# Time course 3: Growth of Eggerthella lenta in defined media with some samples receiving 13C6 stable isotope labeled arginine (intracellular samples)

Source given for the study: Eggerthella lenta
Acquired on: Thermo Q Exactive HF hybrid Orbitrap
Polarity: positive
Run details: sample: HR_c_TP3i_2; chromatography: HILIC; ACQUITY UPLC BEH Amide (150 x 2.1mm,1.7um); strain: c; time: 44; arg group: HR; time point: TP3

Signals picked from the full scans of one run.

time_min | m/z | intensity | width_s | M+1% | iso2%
8.62 | 550.9993 | 5.5e4 | 5 | - | -
8.62 | 133.0975 | 5.0e4 | 5 | - | -
8.62 | 195.1232 | 4.9e4 | 6 | - | -
8.62 | 250.1778 | 4.8e4 | 9 | - | -
8.62 | 374.0508 | 4.7e4 | 3 | - | -
8.63 | 268.2057 | 5.9e5 | 4 | - | -
8.63 | 150.0140 | 3.3e5 | 8 | - | -
8.63 | 192.1383 | 1.6e5 | 95 | - | -
8.63 | 198.1814 | 1.6e5 | 11 | - | -
8.63 | 158.0240 | 9.4e4 | 5 | - | -
8.63 | 267.2025 | 7.3e4 | 3 | - | -
8.63 | 214.0480 | 6.0e4 | 11 | - | -
8.63 | 214.2037 | 3.9e4 | 11 | - | -
8.63 | 165.0638 | 3.9e4 | 9 | - | -
8.64 | 105.0449 | 1.7e5 | 10 | - | -
8.64 | 364.9371 | 5.2e4 | 6 | - | -
8.64 | 277.0386 | 4.9e4 | 6 | - | -
8.64 | 159.0268 | 4.4e4 | 21 | - | -
8.64 | 207.9758 | 4.4e4 | 3 | - | -
8.65 | 95.0493 | 2.7e5 | 14 | - | -
8.65 | 214.0295 | 2.3e5 | 11 | - | -
8.65 | 88.0758 | 2.0e5 | 9 | - | -
8.65 | 227.9569 | 1.1e5 | 7 | - | -
8.65 | 213.2071 | 8.0e4 | 4 | - | -
8.65 | 214.9777 | 7.8e4 | 4 | - | -
8.65 | 159.1211 | 5.9e4 | 22 | - | -
8.65 | 269.1557 | 4.9e4 | 3 | - | -
8.65 | 215.1508 | 4.3e4 | 27 | - | -
8.65 | 249.9393 | 4.3e4 | 3 | - | -
8.65 | 217.9284 | 3.9e4 | 4 | - | -
8.67 | 107.9669 | 5.1e4 | 6 | - | -
8.67 | 196.1522 | 5.0e4 | 8 | - | -
8.67 | 133.0610 | 4.9e4 | 4 | - | -
8.69 | 60.0446 | 4.0e5 | 8 | - | -
8.69 | 198.1769 | 2.1e5 | 9 | - | -
8.69 | 70.0653 | 1.9e5 | 3 | - | -
8.69 | 214.0564 | 1.1e5 | 3 | - | -
8.69 | 219.0482 | 6.1e4 | 89 | - | -
8.69 | 237.1649 | 6.0e4 | 8 | - | -
8.69 | 178.0355 | 4.4e4 | 13 | - | -
8.69 | 307.0229 | 4.0e4 | 2 | - | -
8.70 | 562.3450 | 4.3e4 | 4 | - | -
8.71 | 130.0501 | 4.6e5 | 4 | 12 | -
8.71 | 84.0445 | 2.3e5 | 4 | - | -
8.71 | 102.0551 | 1.5e5 | 5 | - | -
8.71 | 192.0241 | 1.5e5 | 3 | - | -
8.71 | 153.0775 | 1.1e5 | 3 | - | -
8.71 | 215.1048 | 8.4e4 | 7 | - | -
8.71 | 243.0065 | 6.6e4 | 3 | - | -
8.71 | 118.0677 | 5.5e4 | 8 | - | -
8.72 | 74.0985 | 1.6e5 | 4 | - | -
8.72 | 214.1422 | 9.7e4 | 3 | - | -
8.72 | 118.0692 | 4.3e4 | 8 | - | -
8.73 | 242.1768 | 3.2e5 | 4 | - | -
8.73 | 218.0912 | 5.2e4 | 49 | - | -
8.73 | 78.0422 | 5.0e4 | 13 | - | -
8.74 | 305.2286 | 3.2e5 | 4 | - | -
8.74 | 214.0670 | 1.9e5 | 5 | - | -
8.74 | 240.1755 | 1.5e5 | 8 | - | -
8.75 | 88.0757 | 1.9e5 | 5 | - | -
8.75 | 214.0600 | 1.4e5 | 6 | - | -
8.75 | 219.0763 | 9.9e4 | 5 | - | -
8.75 | 196.1871 | 4.9e4 | 21 | - | -
8.75 | 386.2185 | 4.5e4 | 3 | - | -
8.76 | 357.2190 | 6.7e5 | 3 | - | -
8.76 | 160.0799 | 6.6e5 | 4 | - | -
8.76 | 121.0874 | 6.0e5 | 3 | - | -
8.76 | 214.0341 | 3.6e5 | 13 | - | -
8.76 | 180.1166 | 3.4e5 | 4 | - | -
8.76 | 358.2224 | 3.2e5 | 3 | - | -
8.76 | 138.1141 | 3.1e5 | 4 | - | -
8.76 | 95.0492 | 2.4e5 | 4 | - | -
8.76 | 166.0937 | 1.9e5 | 4 | - | -
8.76 | 113.0710 | 1.7e5 | 5 | - | -
8.76 | 226.2169 | 1.7e5 | 103 | 21 | -
8.76 | 163.0900 | 1.2e5 | 4 | - | -
8.76 | 380.2043 | 1.2e5 | 4 | - | -
8.76 | 361.2321 | 1.0e5 | 3 | - | -
8.76 | 147.0860 | 8.8e4 | 4 | - | -
8.76 | 172.1527 | 8.4e4 | 8 | - | -
8.76 | 77.0374 | 7.8e4 | 7 | - | -
8.76 | 365.2434 | 7.0e4 | 3 | - | -
8.76 | 136.0217 | 6.6e4 | 6 | - | -
8.76 | 356.2160 | 6.4e4 | 3 | - | -
8.76 | 182.8150 | 6.0e4 | 4 | - | -
8.76 | 90.8083 | 5.8e4 | 3 | - | -
8.76 | 188.1759 | 5.8e4 | 7 | - | -
8.76 | 181.4351 | 5.6e4 | 4 | - | -
8.76 | 114.0744 | 5.4e4 | 4 | - | -
8.76 | 195.1226 | 5.3e4 | 9 | - | -
8.77 | 384.2177 | 4.1e5 | 4 | - | -
8.77 | 119.0718 | 3.0e5 | 4 | - | -
8.77 | 379.2011 | 2.5e5 | 4 | - | -
8.77 | 214.1121 | 2.4e5 | 8 | - | -
8.77 | 417.1586 | 2.1e5 | 5 | - | -
8.77 | 135.1144 | 1.7e5 | 4 | - | -
8.77 | 117.0844 | 1.6e5 | 4 | - | -
8.77 | 214.1193 | 1.3e5 | 19 | - | -
8.77 | 598.2749 | 1.1e5 | 4 | - | -
8.77 | 222.0776 | 9.4e4 | 4 | - | -
8.77 | 364.2359 | 9.3e4 | 3 | - | -
8.77 | 597.2692 | 8.2e4 | 3 | - | -
8.77 | 90.0735 | 6.7e4 | 4 | - | -
8.77 | 238.1598 | 6.6e4 | 5 | - | -
8.77 | 185.1144 | 6.3e4 | 4 | - | -
8.77 | 238.1239 | 5.5e4 | 4 | - | -
8.77 | 619.2510 | 4.3e4 | 4 | - | -
8.77 | 90.8100 | 4.2e4 | 3 | - | -
8.77 | 196.1892 | 4.0e4 | 6 | - | -
8.77 | 383.2144 | 3.9e4 | 4 | - | -
8.78 | 198.0850 | 5.8e5 | 5 | - | -
8.78 | 70.0652 | 2.8e5 | 7 | - | -
8.78 | 199.0884 | 2.4e5 | 5 | - | -
8.78 | 215.1042 | 1.2e5 | 7 | - | -
8.78 | 271.2342 | 1.1e5 | 3 | - | -
8.78 | 205.1018 | 1.1e5 | 5 | - | -
8.78 | 73.0761 | 1.0e5 | 38 | - | -
8.78 | 620.2559 | 8.1e4 | 4 | - | -
8.78 | 453.3533 | 7.1e4 | 3 | - | -
8.78 | 119.0856 | 6.7e4 | 51 | - | -
8.78 | 206.1092 | 5.9e4 | 4 | - | -
8.78 | 228.2322 | 5.6e4 | 20 | - | -
8.78 | 235.1496 | 4.6e4 | 3 | - | -
8.78 | 156.0771 | 4.3e4 | 4 | - | -
8.78 | 202.0990 | 4.2e4 | 4 | - | -
8.79 | 175.1191 | 2.9e5 | 7 | - | -
8.79 | 198.1768 | 2.4e5 | 3 | - | -
8.79 | 407.2032 | 1.5e5 | 5 | - | -
8.79 | 439.1405 | 7.8e4 | 7 | - | -
8.79 | 416.1527 | 7.7e4 | 4 | - | -
8.79 | 231.1303 | 6.8e4 | 16 | - | -
8.79 | 236.0425 | 5.3e4 | 7 | - | -
8.79 | 419.1590 | 4.9e4 | 4 | - | -
8.79 | 281.0407 | 4.2e4 | 5 | - | -
8.79 | 97.0397 | 4.0e4 | 8 | - | -
8.80 | 546.2219 | 2.4e5 | 3 | 18 | -
8.81 | 106.0500 | 1.8e5 | 8 | - | -
8.81 | 381.0796 | 1.3e5 | 3 | - | -
8.81 | 214.0604 | 1.1e5 | 5 | - | -
8.81 | 214.0502 | 7.9e4 | 9 | - | -
8.81 | 215.1753 | 7.8e4 | 2 | - | -
8.81 | 211.1859 | 5.0e4 | 2 | - | -
8.81 | 239.1261 | 5.0e4 | 5 | - | -
8.81 | 334.0195 | 4.8e4 | 4 | - | -
8.82 | 60.0446 | 4.0e5 | 4 | - | -
8.82 | 88.0758 | 2.0e5 | 28 | - | -
8.82 | 277.0694 | 1.5e5 | 8 | - | -
8.82 | 97.9689 | 1.2e5 | 38 | - | -
8.82 | 61.0399 | 1.1e5 | 37 | - | -
8.82 | 304.0301 | 8.5e4 | 4 | - | -
8.82 | 217.0981 | 7.1e4 | 39 | - | -
8.83 | 214.1480 | 3.6e5 | 27 | - | -
8.83 | 136.1461 | 2.8e5 | 4 | - | -
8.83 | 226.0871 | 2.3e5 | 6 | - | -
8.83 | 114.1027 | 1.3e5 | 4 | - | -
8.83 | 196.1524 | 6.1e4 | 8 | - | -
8.84 | 214.9777 | 7.2e4 | 10 | - | -
8.84 | 378.1905 | 5.7e4 | 4 | - | -
8.84 | 158.0365 | 4.1e4 | 4 | - | -
8.85 | 214.1054 | 4.4e5 | 77 | - | -
8.85 | 70.0653 | 2.3e5 | 24 | - | -
8.85 | 196.1804 | 1.9e5 | 11 | - | -
8.85 | 200.1917 | 9.6e4 | 39 | - | -
8.85 | 115.1231 | 9.5e4 | 26 | - | -
8.85 | 196.1207 | 7.6e4 | 44 | - | -
8.85 | 198.1959 | 6.7e4 | 11 | - | -
8.85 | 158.0348 | 5.6e4 | 46 | - | -
8.85 | 214.3113 | 5.0e4 | 19 | - | -
8.85 | 628.3832 | 4.5e4 | 21 | - | -
8.85 | 180.9897 | 4.5e4 | 58 | - | -
8.86 | 90.0551 | 4.3e5 | 31 | - | -
8.86 | 214.0704 | 3.6e5 | 18 | - | -
8.86 | 198.1768 | 2.1e5 | 3 | - | -
8.86 | 228.1967 | 1.5e5 | 38 | - | -
8.86 | 163.0603 | 7.8e4 | 4 | - | -
8.86 | 196.1835 | 7.6e4 | 9 | - | -
8.86 | 197.1686 | 6.5e4 | 5 | - | -
8.88 | 305.2287 | 3.5e5 | 4 | - | -
8.88 | 343.1239 | 2.2e5 | 4 | - | -
8.88 | 360.1502 | 1.7e5 | 7 | - | -
8.88 | 325.1135 | 1.1e5 | 4 | - | -
8.88 | 388.1820 | 7.8e4 | 6 | - | -
8.90 | 159.0262 | 5.1e4 | 5 | - | -
8.91 | 210.1744 | 1.1e5 | 4 | - | -
8.91 | 203.1502 | 9.7e4 | 4 | - | -
8.91 | 96.0445 | 6.9e4 | 45 | - | -
8.92 | 60.0446 | 3.9e5 | 6 | 3 | -
8.92 | 214.1226 | 1.1e5 | 12 | - | -
8.93 | 75.0999 | 3.3e5 | 6 | - | -
8.93 | 111.0918 | 1.7e5 | 13 | - | -
8.93 | 107.9669 | 7.1e4 | 17 | - | -
8.93 | 196.1524 | 5.7e4 | 11 | - | -
8.93 | 304.8941 | 5.7e4 | 21 | - | -
8.93 | 199.9754 | 5.1e4 | 21 | - | -
8.93 | 218.1534 | 4.9e4 | 11 | - | -
8.93 | 227.1799 | 3.9e4 | 5 | - | -
8.95 | 160.0311 | 4.1e4 | 34 | - | -
8.96 | 91.1133 | 5.5e5 | 3 | - | -
8.96 | 95.0492 | 3.0e5 | 20 | - | -
8.96 | 214.1123 | 1.7e5 | 9 | - | -
8.96 | 113.9638 | 1.1e5 | 26 | - | -
8.96 | 196.1560 | 8.7e4 | 21 | - | -
8.96 | 209.9459 | 4.5e4 | 14 | - | -
8.96 | 215.0775 | 4.2e4 | 6 | - | -
8.97 | 108.1398 | 3.4e5 | 2 | - | -
8.97 | 198.1769 | 2.5e5 | 15 | - | -
8.97 | 105.0448 | 1.9e5 | 21 | - | -
8.97 | 140.9959 | 8.2e4 | 94 | - | -
8.97 | 106.0500 | 8.0e4 | 4 | - | -
8.97 | 130.1592 | 7.1e4 | 95 | - | -
8.97 | 214.1297 | 5.5e4 | 13 | - | -
8.97 | 159.0266 | 4.9e4 | 13 | - | -
8.98 | 231.1109 | 1.3e5 | 13 | - | -
8.98 | 216.0809 | 1.0e5 | 13 | 24 | 29
8.98 | 196.1178 | 5.5e4 | 19 | - | -
8.98 | 220.1704 | 4.5e4 | 15 | - | -
8.99 | 72.0809 | 6.1e5 | 6 | - | -
8.99 | 139.9634 | 5.6e4 | 30 | - | -
9.00 | 196.1657 | 3.6e5 | 13 | - | -
9.00 | 198.1814 | 1.6e5 | 13 | - | -
9.00 | 248.1796 | 6.1e4 | 3 | - | -
9.04 | 60.0446 | 3.2e5 | 3 | - | -
9.04 | 214.1448 | 2.3e5 | 4 | - | -
9.04 | 164.9301 | 6.3e4 | 13 | - | -
9.04 | 198.1957 | 5.8e4 | 7 | - | -
9.04 | 200.0743 | 4.4e4 | 22 | - | -
9.05 | 214.0673 | 2.6e5 | 5 | - | -
9.05 | 111.5865 | 6.4e4 | 5 | - | -
9.05 | 157.0837 | 5.5e4 | 21 | - | -
9.06 | 222.1661 | 2.7e5 | 4 | - | -
9.06 | 119.0855 | 5.6e4 | 7 | - | -
9.06 | 218.1536 | 5.4e4 | 22 | - | -
9.07 | 196.1796 | 1.5e5 | 8 | - | -
9.07 | 214.1262 | 9.5e4 | 6 | - | -
9.07 | 214.0501 | 9.4e4 | 3 | - | -
9.07 | 220.8916 | 6.0e4 | 18 | - | -
9.07 | 238.1678 | 5.3e4 | 3 | - | -
9.07 | 78.0422 | 4.4e4 | 3 | - | -
9.08 | 214.0286 | 2.0e5 | 3 | - | -
9.08 | 207.1543 | 1.9e5 | 4 | - | -
9.08 | 101.1074 | 1.4e5 | 35 | - | -
9.08 | 97.9689 | 1.2e5 | 9 | - | -
9.08 | 215.0807 | 1.1e5 | 8 | - | -
9.08 | 64.0159 | 8.1e4 | 23 | - | -
9.08 | 196.2214 | 6.7e4 | 3 | - | -
9.08 | 196.1519 | 6.3e4 | 8 | - | -
9.08 | 216.0735 | 5.7e4 | 10 | - | -
9.08 | 213.9740 | 4.3e4 | 4 | - | -
9.08 | 127.0728 | 4.2e4 | 22 | - | -
9.09 | 72.0809 | 6.8e5 | 15 | - | -
9.09 | 90.0551 | 3.9e5 | 12 | - | -
9.09 | 120.1035 | 2.6e5 | 12 | - | -
9.09 | 105.0448 | 1.6e5 | 11 | - | -
9.09 | 285.2247 | 1.3e5 | 3 | - | -
9.09 | 213.2072 | 9.3e4 | 14 | - | -
9.09 | 90.9767 | 6.3e4 | 20 | - | -
9.09 | 158.0194 | 5.9e4 | 17 | - | -
9.09 | 214.0465 | 5.6e4 | 11 | - | -
9.09 | 214.2040 | 5.6e4 | 15 | - | -
9.09 | 140.9618 | 4.1e4 | 25 | - | -
9.10 | 215.1050 | 1.0e5 | 8 | - | -
9.12 | 60.0446 | 3.5e5 | 6 | - | -
9.12 | 111.0918 | 1.7e5 | 3 | - | -
9.12 | 192.1347 | 1.3e5 | 3 | - | -
9.12 | 196.1561 | 7.3e4 | 10 | - | -
9.12 | 374.0455 | 6.7e4 | 4 | - | -
9.13 | 352.0636 | 2.1e5 | 4 | 18 | -
9.13 | 106.0499 | 6.9e4 | 6 | - | -
9.14 | 196.1806 | 1.5e5 | 10 | - | -
9.14 | 189.1350 | 1.1e5 | 4 | - | -
9.14 | 214.0604 | 6.4e4 | 8 | - | -
9.14 | 188.1398 | 6.0e4 | 5 | - | -
9.15 | 214.2115 | 5.0e4 | 12 | - | -
9.17 | 198.1957 | 6.2e4 | 11 | - | -
9.18 | 115.0867 | 6.4e5 | 21 | - | -
9.18 | 220.1651 | 2.2e5 | 3 | - | -
9.18 | 494.8123 | 2.0e5 | 9 | - | -
9.18 | 102.1279 | 1.4e5 | 9 | - | -
9.18 | 186.9812 | 9.3e4 | 26 | - | -
9.18 | 453.7861 | 5.7e4 | 8 | - | -
9.18 | 132.1046 | 5.5e4 | 10 | - | -
9.18 | 89.1073 | 4.8e4 | 4 | - | -
9.18 | 470.8131 | 4.2e4 | 10 | - | -
9.18 | 159.0267 | 4.1e4 | 10 | - | -
9.19 | 198.1769 | 2.5e5 | 10 | - | -
9.19 | 142.9482 | 2.1e5 | 4 | - | -
9.19 | 198.1815 | 1.6e5 | 5 | - | -
9.19 | 231.1109 | 1.4e5 | 16 | - | -
9.19 | 193.9300 | 1.1e5 | 4 | - | -
9.19 | 216.0809 | 9.8e4 | 5 | - | -
9.19 | 234.9563 | 7.9e4 | 13 | - | -
9.19 | 119.0856 | 7.7e4 | 6 | - | -
9.19 | 584.3582 | 6.5e4 | 9 | - | -
9.19 | 78.0423 | 5.7e4 | 17 | - | -
9.19 | 562.3449 | 5.6e4 | 7 | - | -
9.20 | 196.1658 | 3.1e5 | 5 | - | -
9.20 | 291.9069 | 1.5e5 | 4 | - | -
9.21 | 61.0399 | 1.1e5 | 10 | - | -
9.22 | 60.0446 | 3.4e5 | 6 | - | -
9.22 | 154.0170 | 1.1e5 | 4 | - | -
9.22 | 419.3163 | 8.8e4 | 55 | - | -
9.22 | 214.0239 | 4.2e4 | 9 | - | -
9.23 | 210.0593 | 1.1e5 | 75 | - | -
9.23 | 106.0499 | 7.3e4 | 4 | - | -
9.23 | 232.1143 | 6.8e4 | 6 | - | -
9.24 | 179.1406 | 6.3e4 | 3 | - | -
9.25 | 214.1447 | 2.9e5 | 4 | - | -
9.25 | 214.0566 | 9.8e4 | 8 | - | -
9.25 | 214.1262 | 7.0e4 | 8 | - | -
9.25 | 269.0265 | 5.2e4 | 3 | - | -
9.26 | 102.1278 | 1.3e5 | 4 | - | -
9.26 | 416.8609 | 7.7e4 | 7 | - | -
9.27 | 196.9611 | 3.3e5 | 7 | - | -
9.27 | 214.0704 | 3.1e5 | 13 | - | -
9.27 | 446.8347 | 1.7e5 | 13 | - | -
9.27 | 198.1962 | 5.9e4 | 3 | - | -
9.27 | 119.0856 | 5.7e4 | 7 | - | -
9.27 | 116.0108 | 5.3e4 | 5 | - | -
9.27 | 196.1509 | 4.5e4 | 9 | - | -
9.27 | 214.3123 | 4.5e4 | 5 | - | -
9.27 | 213.9748 | 4.1e4 | 17 | - | -
9.28 | 120.9663 | 1.1e5 | 10 | - | -
9.28 | 218.9439 | 6.4e4 | 10 | - | -
9.28 | 196.1837 | 6.4e4 | 8 | - | -
9.28 | 118.0690 | 5.2e4 | 19 | - | -
9.28 | 546.8133 | 4.7e4 | 11 | - | -
9.28 | 167.1169 | 4.0e4 | 2 | - | -
9.29 | 214.1192 | 1.0e5 | 12 | - | -
9.30 | 214.0741 | 5.2e5 | 115 | - | -
9.30 | 214.1499 | 2.7e5 | 6 | - | -
9.30 | 70.0653 | 1.6e5 | 3 | - | -
9.30 | 190.1231 | 4.8e4 | 28 | - | -
9.31 | 60.0446 | 3.6e5 | 7 | - | -
9.31 | 348.8576 | 2.4e5 | 13 | - | -
9.31 | 121.9663 | 1.8e5 | 13 | - | -
9.31 | 468.8175 | 6.1e4 | 9 | - | -
9.31 | 438.8434 | 4.6e4 | 10 | - | -
9.32 | 75.0999 | 2.7e5 | 27 | - | -
9.32 | 231.1030 | 7.7e4 | 33 | - | -
9.32 | 215.0356 | 4.7e4 | 73 | - | -
9.34 | 198.1770 | 2.4e5 | 6 | - | -
9.34 | 200.0746 | 4.9e4 | 13 | - | -
9.35 | 123.9645 | 7.4e4 | 14 | - | -
9.35 | 448.8354 | 6.8e4 | 13 | - | -
9.35 | 216.0735 | 5.3e4 | 3 | - | -
9.35 | 146.0272 | 4.8e4 | 8 | - | -
9.35 | 345.2291 | 4.8e4 | 2 | - | -
9.35 | 220.1705 | 4.1e4 | 13 | - | -
9.35 | 213.8685 | 3.9e4 | 20 | - | -
9.35 | 115.0867 | 6.1e5 | 5 | - | -
9.35 | 88.0757 | 1.5e5 | 2 | - | -
9.35 | 216.0807 | 9.4e4 | 8 | - | -
9.35 | 91.0543 | 5.1e4 | 31 | - | -
9.36 | 215.0807 | 1.0e5 | 16 | - | -
9.36 | 228.1052 | 7.0e4 | 102 | - | -
9.36 | 371.3163 | 5.0e4 | 26 | - | -
9.36 | 232.1147 | 4.5e4 | 6 | - | -
9.38 | 90.0551 | 4.2e5 | 27 | - | -
9.38 | 178.0589 | 2.0e5 | 4 | - | -
9.38 | 159.0267 | 4.9e4 | 7 | - | -
9.39 | 95.0492 | 3.3e5 | 28 | - | -
9.39 | 214.1461 | 3.3e5 | 11 | 11 | -
9.39 | 103.9557 | 2.7e5 | 14 | - | -
9.39 | 88.0758 | 1.9e5 | 29 | - | -
9.39 | 105.9539 | 1.2e5 | 15 | - | -
9.39 | 106.0500 | 6.5e4 | 7 | - | -
9.39 | 214.2116 | 4.3e4 | 10 | - | -
9.40 | 162.0969 | 3.7e5 | 3 | - | -
9.40 | 157.0744 | 2.3e5 | 3 | - | -
9.41 | 102.1279 | 1.4e5 | 10 | - | -
9.42 | 76.0305 | 2.3e5 | 3 | - | -
9.42 | 354.2475 | 2.3e5 | 3 | - | -
9.43 | 362.2678 | 6.4e5 | 4 | - | -
9.43 | 163.1287 | 4.6e5 | 5 | - | -
9.43 | 130.0976 | 1.9e5 | 4 | - | -
9.44 | 203.1219 | 5.7e5 | 5 | - | -
9.44 | 119.1195 | 3.0e5 | 4 | - | -
9.44 | 90.0896 | 2.2e5 | 5 | - | -
9.44 | 136.1460 | 1.6e5 | 4 | - | -
9.44 | 163.1094 | 1.6e5 | 4 | - | -
9.44 | 639.3791 | 1.4e5 | 7 | - | -
9.44 | 90.3180 | 1.4e5 | 4 | - | -
9.44 | 134.1110 | 1.2e5 | 4 | - | -
9.44 | 76.0945 | 1.0e5 | 4 | - | -
9.45 | 185.1281 | 4.4e5 | 4 | - | -
9.45 | 61.0593 | 2.8e5 | 4 | - | -
9.45 | 60.0517 | 2.8e5 | 4 | - | -
9.45 | 535.3821 | 2.4e5 | 4 | - | -
9.45 | 74.0602 | 1.9e5 | 28 | - | -
9.45 | 90.3163 | 1.9e5 | 4 | - | -
9.45 | 120.0840 | 1.5e5 | 4 | - | -
9.45 | 181.8296 | 4.0e5 | 4 | - | -
9.45 | 180.4523 | 3.8e5 | 5 | - | -
9.45 | 540.3999 | 1.5e5 | 3 | - | -
9.45 | 119.0856 | 5.8e4 | 17 | - | -
9.46 | 89.0895 | 4.6e5 | 6 | - | -
9.46 | 196.1657 | 3.7e5 | 13 | - | -
9.46 | 117.1039 | 3.6e5 | 7 | - | -
9.46 | 92.0370 | 1.4e5 | 27 | - | -
9.46 | 158.0922 | 1.3e5 | 6 | - | -
